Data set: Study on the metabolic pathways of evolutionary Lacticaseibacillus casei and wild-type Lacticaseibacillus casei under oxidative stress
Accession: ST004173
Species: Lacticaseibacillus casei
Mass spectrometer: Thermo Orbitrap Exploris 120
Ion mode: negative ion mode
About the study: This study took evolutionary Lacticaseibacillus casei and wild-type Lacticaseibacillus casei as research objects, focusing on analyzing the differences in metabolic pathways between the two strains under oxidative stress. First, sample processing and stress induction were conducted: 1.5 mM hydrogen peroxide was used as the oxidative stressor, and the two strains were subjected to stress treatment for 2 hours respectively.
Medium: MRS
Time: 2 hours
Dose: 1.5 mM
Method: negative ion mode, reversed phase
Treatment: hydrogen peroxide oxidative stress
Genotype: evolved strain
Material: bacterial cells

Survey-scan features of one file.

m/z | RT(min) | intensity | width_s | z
564.8284 | 0.52 | 7.7e5 | 2 | 1
435.8672 | 0.52 | 6.7e5 | 3 | -
308.9070 | 0.52 | 5.7e5 | 2 | -
422.8866 | 0.52 | 5.1e5 | 2 | -
121.0295 | 0.52 | 4.8e5 | 8 | -
777.8131 | 0.52 | 4.7e5 | 2 | 1
293.8832 | 0.53 | 2.0e6 | 3 | 1
305.9086 | 0.53 | 1.7e6 | 3 | -
334.8648 | 0.53 | 1.1e6 | 2 | -
312.9032 | 0.53 | 1.1e6 | 3 | 1
178.9490 | 0.53 | 9.1e5 | 3 | -
328.8808 | 0.53 | 5.5e5 | 2 | -
503.0171 | 0.53 | 3.0e6 | 1 | 1
145.9418 | 0.53 | 2.9e6 | 3 | -
146.9612 | 0.53 | 2.8e6 | 3 | -
518.9944 | 0.53 | 2.0e6 | 1 | 1
487.0395 | 0.53 | 1.7e6 | 1 | 1
616.9976 | 0.53 | 1.2e6 | 1 | -
533.9703 | 0.53 | 8.6e5 | 1 | -
72.9931 | 0.53 | 7.2e5 | 7 | -
517.9930 | 0.53 | 7.1e5 | 1 | -
316.1002 | 0.53 | 7.0e5 | 2 | -
101.9519 | 0.53 | 6.4e5 | 3 | -
534.9708 | 0.53 | 5.7e5 | 1 | -
333.1417 | 0.53 | 5.6e5 | 2 | -
633.9762 | 0.53 | 4.8e5 | 1 | -
389.0365 | 0.54 | 3.6e6 | 1 | 1
275.0563 | 0.54 | 3.5e6 | 1 | -
290.0317 | 0.54 | 2.1e6 | 1 | -
202.1198 | 0.54 | 2.0e6 | 2 | -
375.1258 | 0.54 | 1.6e6 | 1 | 1
178.9779 | 0.54 | 1.6e6 | 1 | -
405.0141 | 0.54 | 1.5e6 | 1 | -
206.9728 | 0.54 | 1.5e6 | 2 | -
404.0122 | 0.54 | 1.3e6 | 1 | -
230.1260 | 0.54 | 1.2e6 | 2 | -
245.0630 | 0.54 | 1.0e6 | 1 | -
470.9041 | 0.54 | 9.0e5 | 1 | -
299.0229 | 0.54 | 8.4e5 | 1 | -
291.0511 | 0.54 | 6.9e5 | 1 | -
275.0725 | 0.54 | 6.7e5 | 1 | -
419.9903 | 0.54 | 6.4e5 | 1 | -
179.9029 | 0.54 | 6.1e5 | 1 | -
489.1063 | 0.54 | 5.8e5 | 1 | -
330.1161 | 0.54 | 5.8e5 | 1 | -
437.1090 | 0.54 | 5.7e5 | 1 | -
359.0422 | 0.54 | 5.1e5 | 1 | -
347.1571 | 0.54 | 4.9e5 | 2 | -
331.1626 | 0.54 | 4.5e5 | 2 | -
356.9239 | 0.54 | 2.7e6 | 1 | -
287.0849 | 0.54 | 2.7e6 | 1 | -
303.0625 | 0.54 | 1.8e6 | 1 | -
340.9463 | 0.54 | 1.8e6 | 1 | -
211.0838 | 0.54 | 1.7e6 | 3 | -
216.1354 | 0.54 | 1.6e6 | 3 | -
293.1356 | 0.54 | 1.5e6 | 2 | -
457.0242 | 0.54 | 1.2e6 | 1 | -
246.1461 | 0.54 | 1.2e6 | 2 | -
232.1304 | 0.54 | 1.0e6 | 3 | -
161.0932 | 0.54 | 9.7e5 | 3 | -
274.1411 | 0.54 | 8.9e5 | 2 | -
323.1462 | 0.54 | 7.7e5 | 2 | -
222.0374 | 0.54 | 7.5e5 | 1 | -
473.0022 | 0.54 | 5.6e5 | 1 | -
571.0043 | 0.54 | 5.4e5 | 1 | -
217.1194 | 0.54 | 5.1e5 | 3 | -
284.0202 | 0.54 | 4.7e5 | 1 | -
327.0662 | 0.55 | 3.4e6 | 1 | 1
355.0721 | 0.55 | 2.3e6 | 1 | -
395.0535 | 0.55 | 1.8e6 | 1 | -
343.0440 | 0.55 | 1.4e6 | 1 | -
411.0305 | 0.55 | 1.3e6 | 1 | -
257.9191 | 0.55 | 1.3e6 | 1 | -
424.9110 | 0.55 | 1.3e6 | 1 | -
225.0995 | 0.55 | 1.2e6 | 4 | -
371.0495 | 0.55 | 1.2e6 | 1 | -
239.1151 | 0.55 | 7.4e5 | 4 | -
273.1107 | 0.55 | 7.0e5 | 3 | -
378.1881 | 0.55 | 5.3e5 | 2 | -
378.9165 | 0.55 | 3.6e6 | 2 | -
310.9308 | 0.55 | 2.6e6 | 2 | -
430.9284 | 0.55 | 1.6e6 | 1 | -
463.0416 | 0.55 | 1.5e6 | 1 | -
479.0176 | 0.55 | 1.4e6 | 1 | -
423.0598 | 0.55 | 1.3e6 | 1 | -
393.8939 | 0.55 | 1.2e6 | 1 | -
264.1467 | 0.55 | 1.1e6 | 2 | -
547.0055 | 0.55 | 1.1e6 | 1 | -
507.0234 | 0.55 | 1.0e6 | 1 | -
439.0360 | 0.55 | 1.0e6 | 1 | -
325.9065 | 0.55 | 1.0e6 | 1 | -
614.9908 | 0.55 | 9.4e5 | 1 | -
491.0474 | 0.55 | 8.8e5 | 1 | -
270.1072 | 0.55 | 8.6e5 | 2 | -
531.0291 | 0.55 | 8.3e5 | 1 | -
361.1228 | 0.55 | 7.3e5 | 2 | -
599.0156 | 0.55 | 7.1e5 | 1 | -
284.1228 | 0.55 | 6.9e5 | 2 | -
350.1559 | 0.55 | 5.2e5 | 2 | -
562.9789 | 0.55 | 5.1e5 | 1 | -
